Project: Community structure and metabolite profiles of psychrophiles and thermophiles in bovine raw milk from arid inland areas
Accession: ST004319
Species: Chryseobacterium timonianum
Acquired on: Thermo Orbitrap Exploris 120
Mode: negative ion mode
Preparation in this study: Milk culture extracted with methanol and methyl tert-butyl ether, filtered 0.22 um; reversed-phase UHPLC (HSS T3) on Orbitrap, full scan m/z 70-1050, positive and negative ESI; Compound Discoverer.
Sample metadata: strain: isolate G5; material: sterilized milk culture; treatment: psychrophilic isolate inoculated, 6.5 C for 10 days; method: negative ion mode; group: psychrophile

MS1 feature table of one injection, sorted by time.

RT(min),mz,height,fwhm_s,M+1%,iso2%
0.92,513.8719,2.6e4,6,-,-
0.92,498.8667,2.6e4,10,-,-
0.92,704.8450,2.4e4,9,-,-
0.92,287.0889,2.3e4,4,-,-
0.92,562.8713,2.2e4,7,-,-
0.92,800.8274,1.7e4,7,-,-
0.92,499.8742,1.5e4,6,-,-
0.92,673.8259,1.5e4,5,-,-
0.92,128.9807,1.5e4,8,-,-
0.92,480.8869,1.2e4,6,-,-
0.92,668.8368,1.2e4,7,-,-
0.92,770.8169,2.7e4,9,-,-
0.92,666.8676,2.3e4,10,-,-
0.92,581.8600,2.1e4,7,-,-
0.92,551.8484,2.0e4,5,-,-
0.92,494.8835,2.0e4,7,-,-
0.92,601.8557,1.9e4,5,-,-
0.92,772.8325,1.9e4,8,-,-
0.92,585.8421,1.8e4,7,-,-
0.92,654.8372,1.4e4,5,-,-
0.92,638.8239,1.2e4,7,-,-
0.93,586.8509,2.3e4,5,-,-
0.93,532.8607,2.1e4,6,-,-
0.93,742.8225,2.0e4,8,-,-
0.93,619.8358,1.8e4,6,-,-
0.93,605.8379,1.7e4,6,-,-
0.93,546.8678,1.7e4,8,-,-
0.93,604.8297,1.6e4,10,-,-
0.93,876.7824,1.5e4,6,-,-
0.93,710.7948,1.3e4,8,-,-
0.93,687.8237,1.2e4,5,-,-
0.93,570.8369,1.2e4,5,-,-
0.93,479.8781,2.0e4,7,-,-
0.93,364.9069,1.3e4,10,-,-
0.93,718.8035,1.3e4,8,-,-
0.94,506.8746,2.5e4,10,-,-
0.94,491.9039,1.3e4,8,-,-
0.94,302.9116,1.3e4,12,-,-
0.94,112.9910,1.2e4,3,-,-
0.95,326.9303,6.8e4,13,-,-
